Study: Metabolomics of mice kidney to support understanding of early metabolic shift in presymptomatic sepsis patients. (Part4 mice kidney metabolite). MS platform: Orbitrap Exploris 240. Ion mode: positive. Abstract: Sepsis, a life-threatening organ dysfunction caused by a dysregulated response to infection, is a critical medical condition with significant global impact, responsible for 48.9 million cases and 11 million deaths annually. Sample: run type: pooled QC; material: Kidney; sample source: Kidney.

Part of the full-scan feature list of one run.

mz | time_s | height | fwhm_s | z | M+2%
759.701 | 433 | 6.7e5 | 3 | - | -
945.536 | 433 | 6.5e5 | 3 | - | -
630.360 | 433 | 5.0e5 | 3 | - | -
825.212 | 433 | 3.1e5 | 3 | - | -
757.083 | 433 | 3.1e5 | 7 | - | -
825.467 | 433 | 2.8e5 | 4 | 2 | -
207.159 | 433 | 2.8e5 | 6 | - | -
776.438 | 433 | 2.5e5 | 3 | - | -
649.236 | 434 | 5.1e5 | 3 | - | -
777.439 | 434 | 4.7e5 | 3 | - | -
777.687 | 434 | 4.0e5 | 3 | 2 | -
330.239 | 434 | 3.6e5 | 4 | - | -
633.342 | 434 | 2.4e5 | 3 | - | -
155.047 | 435 | 1.2e6 | 3 | - | -
327.170 | 435 | 1.2e6 | 3 | - | -
103.039 | 435 | 1.1e6 | 3 | - | -
177.112 | 435 | 1.0e6 | 3 | - | -
199.094 | 435 | 9.8e5 | 3 | - | -
354.179 | 435 | 7.6e5 | 3 | - | -
127.015 | 435 | 4.8e5 | 2 | - | -
741.982 | 435 | 4.4e5 | 3 | - | -
741.841 | 435 | 4.2e5 | 3 | - | -
741.555 | 435 | 3.2e5 | 3 | - | -
101.060 | 435 | 3.1e5 | 6 | - | -
621.846 | 435 | 8.9e5 | 3 | 2 | -
356.254 | 435 | 4.9e5 | 3 | - | -
366.181 | 435 | 3.7e5 | 3 | - | -
603.670 | 436 | 1.8e6 | 3 | 3 | -
905.002 | 436 | 1.2e6 | 3 | 2 | -
669.112 | 436 | 1.2e6 | 3 | - | -
179.107 | 436 | 8.7e5 | 4 | - | -
669.363 | 436 | 7.7e5 | 3 | - | -
675.388 | 436 | 7.6e5 | 3 | - | -
732.423 | 436 | 6.9e5 | 3 | - | -
689.594 | 436 | 6.6e5 | 3 | - | -
635.411 | 436 | 6.2e5 | 3 | - | -
392.255 | 436 | 6.1e5 | 3 | - | -
861.491 | 436 | 6.0e5 | 3 | 2 | -
189.037 | 436 | 6.0e5 | 3 | - | -
876.258 | 436 | 5.9e5 | 3 | - | -
689.394 | 436 | 5.7e5 | 4 | - | -
863.470 | 436 | 4.8e5 | 9 | - | -
689.794 | 436 | 4.3e5 | 3 | - | -
861.239 | 436 | 4.0e5 | 3 | 2 | -
863.213 | 436 | 3.7e5 | 3 | - | -
876.457 | 436 | 3.3e5 | 3 | - | -
891.815 | 436 | 3.1e5 | 3 | - | -
775.765 | 436 | 2.7e5 | 3 | - | -
689.194 | 436 | 2.7e5 | 3 | - | -
181.071 | 437 | 1.1e6 | 3 | - | -
163.060 | 437 | 1.0e6 | 3 | - | -
843.983 | 437 | 9.3e5 | 3 | - | -
843.731 | 437 | 8.5e5 | 3 | 2 | -
88.021 | 437 | 8.3e5 | 3 | - | -
151.112 | 437 | 7.5e5 | 3 | - | -
740.676 | 437 | 6.2e5 | 3 | - | -
675.187 | 437 | 5.4e5 | 4 | - | -
179.961 | 437 | 5.1e5 | 3 | - | -
133.101 | 437 | 4.9e5 | 3 | - | -
843.481 | 437 | 4.8e5 | 3 | 1 | -
675.588 | 437 | 4.6e5 | 3 | - | -
223.131 | 437 | 4.6e5 | 3 | - | -
202.144 | 437 | 3.9e5 | 3 | - | -
93.070 | 437 | 3.7e5 | 4 | - | -
167.055 | 437 | 3.4e5 | 3 | - | -
149.045 | 437 | 3.1e5 | 3 | - | -
770.418 | 437 | 3.0e5 | 6 | - | -
770.263 | 437 | 2.7e5 | 5 | - | -
730.382 | 437 | 2.7e5 | 3 | - | -
674.985 | 437 | 2.6e5 | 3 | - | -
658.880 | 437 | 2.1e6 | 3 | 2 | -
231.207 | 437 | 1.9e6 | 3 | - | -
842.053 | 437 | 1.3e6 | 3 | - | -
265.035 | 437 | 1.2e6 | 3 | - | -
684.942 | 437 | 7.3e5 | 3 | - | -
740.426 | 437 | 7.2e5 | 3 | - | -
171.102 | 437 | 7.1e5 | 3 | - | -
189.112 | 437 | 6.7e5 | 3 | - | -
776.254 | 437 | 6.4e5 | 7 | - | -
227.022 | 437 | 6.1e5 | 3 | - | -
690.869 | 437 | 5.8e5 | 3 | - | -
203.128 | 437 | 5.8e5 | 3 | - | -
684.800 | 437 | 5.5e5 | 3 | - | -
701.879 | 437 | 5.1e5 | 3 | - | -
737.392 | 437 | 4.9e5 | 4 | - | -
798.931 | 437 | 4.9e5 | 3 | - | -
737.438 | 437 | 4.8e5 | 5 | - | -
701.712 | 437 | 4.6e5 | 3 | - | -
685.230 | 437 | 4.2e5 | 3 | - | -
819.156 | 437 | 3.8e5 | 5 | - | -
123.117 | 437 | 3.8e5 | 11 | - | -
715.170 | 437 | 3.7e5 | 3 | - | -
714.919 | 437 | 3.5e5 | 3 | 2 | -
185.117 | 437 | 3.3e5 | 7 | - | -
183.102 | 437 | 3.2e5 | 11 | - | -
739.683 | 437 | 3.0e5 | 3 | - | -
675.788 | 437 | 2.6e5 | 3 | - | -
842.252 | 438 | 1.3e6 | 3 | - | -
841.851 | 438 | 9.2e5 | 3 | - | -
776.307 | 438 | 7.6e5 | 5 | - | -
842.452 | 438 | 7.1e5 | 4 | - | -
776.147 | 438 | 7.1e5 | 3 | - | -
651.353 | 438 | 6.6e5 | 3 | - | -
776.097 | 438 | 5.7e5 | 3 | - | -
776.412 | 438 | 5.3e5 | 4 | - | -
798.769 | 438 | 4.4e5 | 5 | 2 | -
756.911 | 438 | 4.0e5 | 3 | - | -
841.650 | 438 | 3.9e5 | 3 | - | -
867.399 | 438 | 3.5e5 | 3 | - | -
776.044 | 438 | 3.5e5 | 6 | - | -
819.211 | 438 | 3.2e5 | 5 | 3 | -
775.937 | 438 | 2.4e5 | 3 | - | -
776.198 | 439 | 5.5e5 | 5 | - | -
860.458 | 439 | 5.0e5 | 4 | 3 | -
867.459 | 439 | 4.4e5 | 5 | - | -
776.360 | 439 | 3.9e5 | 3 | - | -
195.138 | 439 | 3.3e5 | 5 | - | -
818.430 | 439 | 2.6e5 | 5 | - | -
227.125 | 439 | 1.8e6 | 3 | - | -
101.096 | 439 | 1.6e6 | 3 | - | -
172.133 | 439 | 1.5e6 | 5 | - | -
443.323 | 439 | 1.0e6 | 3 | - | -
155.107 | 439 | 7.9e5 | 7 | - | -
83.085 | 439 | 5.5e5 | 3 | - | -
819.435 | 439 | 5.5e5 | 5 | - | -
173.117 | 439 | 4.5e5 | 5 | - | -
819.489 | 439 | 2.6e5 | 3 | - | -
380.252 | 440 | 1.7e6 | 3 | - | -
195.099 | 440 | 5.3e5 | 3 | - | -
213.160 | 440 | 4.6e5 | 3 | - | -
213.149 | 440 | 2.5e5 | 9 | - | -
129.091 | 441 | 7.6e5 | 3 | - | -
764.029 | 441 | 3.6e5 | 3 | - | -
764.281 | 441 | 2.6e5 | 5 | - | -
651.369 | 442 | 1.2e6 | 3 | - | -
198.149 | 442 | 1.1e6 | 3 | - | -
791.165 | 442 | 8.5e5 | 3 | - | -
703.481 | 442 | 8.1e5 | 3 | - | -
703.592 | 442 | 7.8e5 | 3 | - | -
791.414 | 442 | 7.0e5 | 5 | - | -
791.292 | 442 | 5.5e5 | 3 | - | -
703.368 | 442 | 5.1e5 | 3 | - | -
89.071 | 443 | 1.4e6 | 3 | - | -
544.317 | 443 | 1.1e6 | 3 | - | -
854.145 | 443 | 1.1e6 | 3 | - | -
177.127 | 443 | 6.7e5 | 3 | - | -
842.336 | 443 | 5.5e5 | 3 | 3 | -
790.451 | 443 | 5.3e5 | 3 | - | -
768.295 | 443 | 4.7e5 | 3 | - | -
186.149 | 443 | 4.3e5 | 5 | - | -
775.965 | 443 | 3.5e5 | 3 | - | -
872.958 | 443 | 2.6e5 | 3 | - | -
792.306 | 443 | 1.2e6 | 3 | - | -
792.415 | 443 | 9.2e5 | 3 | - | -
713.278 | 443 | 7.9e5 | 3 | - | -
207.159 | 443 | 7.3e5 | 3 | - | -
758.205 | 443 | 7.2e5 | 3 | - | -
792.194 | 443 | 6.6e5 | 3 | - | -
842.222 | 443 | 5.3e5 | 3 | - | -
891.466 | 443 | 5.2e5 | 4 | - | -
745.394 | 443 | 4.7e5 | 4 | - | -
743.593 | 443 | 4.1e5 | 3 | - | -
920.478 | 443 | 3.3e5 | 6 | - | -
265.070 | 444 | 2.0e6 | 3 | - | -
183.138 | 444 | 1.2e6 | 3 | - | -
222.146 | 444 | 1.1e6 | 3 | - | -
95.085 | 444 | 1.0e6 | 3 | - | -
265.036 | 444 | 1.0e6 | 3 | - | -
856.948 | 444 | 9.9e5 | 5 | - | -
842.445 | 444 | 8.5e5 | 3 | - | -
201.149 | 444 | 5.8e5 | 3 | - | -
764.398 | 444 | 4.8e5 | 7 | - | -
685.560 | 444 | 4.0e5 | 5 | - | -
151.096 | 444 | 3.7e5 | 20 | - | -
113.096 | 444 | 3.5e5 | 3 | - | -
856.824 | 445 | 1.2e6 | 3 | - | -
289.212 | 445 | 1.2e6 | 3 | - | -
857.073 | 445 | 7.0e5 | 5 | - | -
761.510 | 445 | 4.8e5 | 3 | 3 | -
169.122 | 445 | 2.7e5 | 13 | - | -
761.621 | 445 | 9.1e5 | 3 | 3 | -
868.634 | 445 | 6.8e5 | 3 | - | -
903.510 | 445 | 5.8e5 | 3 | - | -
685.659 | 445 | 4.0e5 | 3 | - | -
810.981 | 445 | 3.9e5 | 4 | - | -
663.359 | 446 | 1.9e6 | 3 | - | -
556.408 | 446 | 1.8e6 | 3 | - | -
812.458 | 446 | 7.8e5 | 3 | 2 | -
856.699 | 446 | 7.5e5 | 4 | 2 | -
875.206 | 447 | 1.8e6 | 3 | - | -
777.962 | 447 | 1.7e6 | 3 | 3 | -
875.458 | 447 | 1.6e6 | 3 | - | -
778.407 | 447 | 1.5e6 | 3 | - | -
875.331 | 447 | 1.4e6 | 5 | - | -
875.083 | 447 | 1.4e6 | 3 | - | -
761.735 | 447 | 1.3e6 | 5 | 3 | -
700.467 | 447 | 1.3e6 | 3 | - | -
700.569 | 447 | 1.3e6 | 3 | - | -
820.436 | 447 | 1.2e6 | 3 | - | -
778.521 | 447 | 8.1e5 | 5 | - | -
753.951 | 447 | 7.7e5 | 3 | - | -
762.242 | 447 | 7.5e5 | 6 | - | -
700.266 | 447 | 7.3e5 | 3 | 2 | -
753.839 | 447 | 6.7e5 | 3 | - | -
753.729 | 447 | 6.0e5 | 3 | - | -
848.068 | 447 | 5.6e5 | 3 | - | -
728.206 | 447 | 1.9e6 | 3 | - | -
543.463 | 447 | 1.8e6 | 3 | - | -
729.007 | 447 | 1.6e6 | 3 | - | -
607.340 | 447 | 1.6e6 | 3 | - | -
543.630 | 447 | 1.5e6 | 3 | - | -
910.253 | 447 | 1.5e6 | 4 | 2 | -
607.173 | 447 | 1.4e6 | 3 | 3 | -
820.185 | 447 | 8.6e5 | 4 | 2 | -
543.296 | 447 | 8.6e5 | 3 | - | -
700.668 | 447 | 7.3e5 | 3 | - | -
372.286 | 447 | 7.2e5 | 3 | - | -
827.923 | 447 | 4.2e5 | 3 | - | -
807.780 | 448 | 1.6e6 | 3 | - | -
664.537 | 448 | 6.7e5 | 5 | - | -
748.221 | 449 | 1.7e6 | 3 | - | -
309.227 | 449 | 1.7e6 | 5 | - | -
457.339 | 449 | 1.3e6 | 3 | - | -
748.820 | 449 | 9.3e5 | 3 | - | -
623.851 | 449 | 8.5e5 | 3 | - | -
646.696 | 449 | 2.1e6 | 3 | - | -
797.447 | 449 | 6.8e5 | 6 | - | -
651.518 | 450 | 1.9e6 | 3 | 3 | -
563.510 | 450 | 1.7e6 | 3 | - | -
781.419 | 450 | 1.5e6 | 3 | - | -
652.019 | 450 | 1.2e6 | 3 | - | -
203.086 | 450 | 6.2e5 | 9 | - | -
778.629 | 450 | 6.1e5 | 6 | - | -
846.912 | 450 | 5.7e5 | 6 | - | -
90.977 | 450 | 4.1e5 | 88 | - | -
167.107 | 451 | 4.9e5 | 11 | - | -
212.164 | 453 | 1.2e6 | 3 | - | -
158.027 | 454 | 1.5e6 | 3 | - | -
236.072 | 454 | 1.3e6 | 3 | - | -
197.151 | 454 | 5.2e5 | 3 | - | -
83.085 | 454 | 4.6e5 | 5 | - | -
214.180 | 455 | 1.9e6 | 3 | - | -
268.188 | 455 | 7.8e5 | 3 | - | -
179.143 | 455 | 2.5e5 | 3 | - | -
743.625 | 456 | 8.9e5 | 4 | - | -
799.323 | 456 | 8.4e5 | 3 | - | -
743.425 | 456 | 7.0e5 | 3 | - | -
619.688 | 456 | 6.6e5 | 3 | - | -
798.867 | 456 | 2.1e6 | 3 | - | -
878.652 | 456 | 1.7e6 | 3 | - | -
799.140 | 456 | 1.6e6 | 3 | - | -
878.552 | 456 | 1.5e6 | 3 | - | -
878.752 | 456 | 1.5e6 | 3 | - | -
798.775 | 456 | 1.5e6 | 3 | - | -
878.853 | 456 | 1.3e6 | 3 | - | -
207.138 | 456 | 8.7e5 | 3 | - | -
798.684 | 456 | 8.3e5 | 3 | - | -
878.455 | 456 | 8.0e5 | 3 | 2 | -
732.461 | 456 | 7.8e5 | 3 | - | -
732.546 | 456 | 6.4e5 | 3 | - | -
203.128 | 457 | 1.3e6 | 3 | - | -
225.110 | 457 | 5.8e5 | 3 | - | -
185.117 | 457 | 3.6e5 | 9 | - | -
181.122 | 458 | 1.0e6 | 3 | - | -
461.291 | 458 | 7.6e5 | 3 | - | -
505.317 | 458 | 8.6e5 | 3 | - | -
527.331 | 458 | 8.0e5 | 3 | - | -
381.254 | 459 | 1.4e6 | 3 | - | -
687.208 | 459 | 1.4e6 | 3 | - | -
824.648 | 459 | 1.3e6 | 3 | - | -
692.532 | 459 | 8.9e5 | 3 | - | -
549.344 | 459 | 7.2e5 | 3 | - | -
201.148 | 459 | 2.9e5 | 6 | - | -
264.873 | 459 | 2.9e5 | 72 | - | -
687.042 | 460 | 1.3e6 | 5 | 3 | -
205.143 | 460 | 1.3e6 | 3 | - | -
824.447 | 460 | 1.1e6 | 3 | - | -
241.141 | 460 | 7.3e5 | 3 | - | -
223.133 | 460 | 6.8e5 | 3 | - | -
830.839 | 460 | 6.6e5 | 3 | - | -
586.326 | 460 | 5.9e5 | 3 | - | -
284.295 | 460 | 5.9e5 | 21 | - | -
686.875 | 460 | 4.8e5 | 3 | - | -
187.133 | 460 | 4.7e5 | 3 | - | -
311.183 | 460 | 3.3e5 | 3 | - | -
257.222 | 460 | 1.4e6 | 3 | - | -
337.116 | 460 | 8.9e5 | 3 | - | -
155.107 | 460 | 6.2e5 | 7 | - | -
315.134 | 460 | 6.1e5 | 3 | - | -
169.122 | 460 | 3.5e5 | 9 | - | -
163.075 | 461 | 1.0e6 | 3 | - | -
384.296 | 461 | 7.9e5 | 5 | - | -
708.088 | 461 | 6.9e5 | 3 | - | -
367.269 | 461 | 6.4e5 | 4 | - | -
821.974 | 461 | 6.3e5 | 4 | - | -
682.290 | 462 | 2.9e5 | 5 | - | -
259.238 | 462 | 1.5e6 | 3 | - | -
381.298 | 462 | 2.7e5 | 4 | - | -
217.122 | 463 | 1.6e6 | 3 | - | -
257.115 | 463 | 7.6e5 | 3 | - | -
251.128 | 463 | 4.9e5 | 3 | - | -
281.173 | 463 | 3.6e5 | 3 | - | -
235.169 | 463 | 2.6e5 | 3 | - | -
339.054 | 464 | 1.3e6 | 3 | - | -
233.117 | 464 | 4.4e5 | 3 | - | -
378.212 | 464 | 1.3e6 | 3 | - | -
495.224 | 464 | 1.1e6 | 3 | - | -
113.060 | 464 | 1.0e6 | 4 | - | -
810.417 | 465 | 1.2e6 | 4 | - | -
242.212 | 465 | 9.9e5 | 3 | - | -
304.176 | 465 | 7.3e5 | 3 | - | -
95.085 | 465 | 6.5e5 | 5 | - | -
199.180 | 465 | 3.8e5 | 5 | - | -
810.507 | 466 | 2.1e6 | 3 | - | -
810.689 | 466 | 2.0e6 | 3 | - | -
266.152 | 466 | 2.0e6 | 4 | 1 | -
891.558 | 466 | 1.9e6 | 3 | - | -
810.781 | 466 | 1.7e6 | 3 | - | -
891.658 | 466 | 1.6e6 | 4 | - | -
298.178 | 466 | 1.6e6 | 4 | - | -
810.872 | 466 | 1.4e6 | 3 | - | -
149.023 | 466 | 1.4e6 | 4 | - | -
891.357 | 466 | 1.4e6 | 3 | 2 | -
243.195 | 466 | 1.3e6 | 4 | - | -
891.256 | 466 | 1.2e6 | 3 | 2 | -
177.055 | 466 | 1.1e6 | 3 | - | -
249.149 | 466 | 8.3e5 | 7 | - | -
227.212 | 466 | 6.9e5 | 3 | - | -
235.133 | 466 | 6.5e5 | 7 | - | -
810.967 | 466 | 5.3e5 | 3 | - | -
811.057 | 466 | 4.4e5 | 4 | - | -
893.654 | 466 | 4.3e5 | 3 | - | -
151.148 | 466 | 3.2e5 | 3 | - | -
109.101 | 466 | 1.7e6 | 4 | - | -
810.327 | 466 | 7.7e5 | 3 | - | -
891.956 | 466 | 6.4e5 | 3 | - | -
815.413 | 466 | 4.8e5 | 3 | - | -
255.158 | 467 | 4.7e5 | 7 | - | -
127.112 | 467 | 4.2e5 | 3 | - | -
617.357 | 467 | 3.7e5 | 3 | - | -
130.159 | 468 | 2.8e5 | 65 | - | -
346.222 | 468 | 7.9e5 | 3 | - | -
227.164 | 468 | 3.7e5 | 8 | - | -
217.143 | 468 | 3.3e5 | 4 | - | -
382.837 | 468 | 2.4e5 | 60 | - | -
175.112 | 469 | 7.6e5 | 3 | - | -
191.164 | 469 | 4.7e5 | 3 | - | -
219.138 | 469 | 3.7e5 | 4 | - | -
448.218 | 470 | 1.8e6 | 3 | - | -
264.055 | 470 | 1.6e6 | 3 | - | -
237.079 | 470 | 1.6e6 | 3 | - | -
265.053 | 470 | 1.2e6 | 3 | - | -
207.032 | 470 | 1.1e6 | 3 | - | -
279.030 | 470 | 6.6e5 | 3 | - | -
239.059 | 470 | 5.8e5 | 3 | - | -
241.038 | 470 | 5.1e5 | 3 | - | -
183.138 | 470 | 3.0e5 | 7 | - | -
123.080 | 470 | 2.6e5 | 9 | - | -
170.154 | 470 | 8.0e5 | 3 | - | -
237.157 | 470 | 7.2e5 | 3 | - | -
241.141 | 470 | 4.4e5 | 3 | - | -
215.164 | 470 | 3.7e5 | 6 | - | -
265.104 | 471 | 1.0e6 | 3 | - | -
308.170 | 471 | 5.6e5 | 4 | - | -
237.147 | 471 | 4.9e5 | 7 | - | -
137.132 | 471 | 3.2e5 | 3 | - | -
100.076 | 471 | 2.9e5 | 5 | - | -
81.070 | 472 | 5.1e5 | 4 | - | -
102.091 | 472 | 3.4e5 | 3 | - | -
185.154 | 472 | 2.5e5 | 5 | - | -
174.992 | 473 | 1.5e6 | 3 | - | -
534.255 | 473 | 9.9e5 | 3 | - | -
348.990 | 473 | 7.4e5 | 3 | - | -
350.987 | 473 | 6.3e5 | 3 | - | -
176.989 | 473 | 5.4e5 | 3 | - | -
98.984 | 473 | 5.3e5 | 3 | - | -
254.994 | 473 | 4.7e5 | 3 | - | -
392.228 | 474 | 5.7e5 | 3 | - | -
244.206 | 474 | 3.5e5 | 3 | - | -
266.139 | 476 | 1.0e6 | 4 | - | -
202.180 | 476 | 6.6e5 | 3 | - | -
248.128 | 476 | 3.4e5 | 3 | - | -
197.154 | 476 | 3.0e5 | 17 | - | -
242.212 | 476 | 4.9e5 | 3 | - | -
620.291 | 477 | 9.2e5 | 3 | - | -
87.084 | 478 | 2.5e5 | 19 | - | -
225.149 | 478 | 1.3e6 | 3 | - | -
255.136 | 478 | 3.1e5 | 3 | - | -
396.275 | 478 | 2.9e5 | 3 | - | -
139.148 | 479 | 1.3e6 | 3 | - | -
81.070 | 479 | 1.2e6 | 3 | - | -
177.127 | 479 | 8.5e5 | 3 | - | -
179.107 | 479 | 7.5e5 | 3 | - | -
309.204 | 479 | 6.2e5 | 4 | - | -
135.080 | 479 | 5.8e5 | 3 | - | -
97.101 | 479 | 4.8e5 | 3 | - | -
277.178 | 479 | 3.8e5 | 5 | - | -
313.077 | 479 | 3.4e5 | 7 | - | -
223.169 | 479 | 3.1e5 | 22 | - | -
205.159 | 479 | 3.1e5 | 5 | - | -
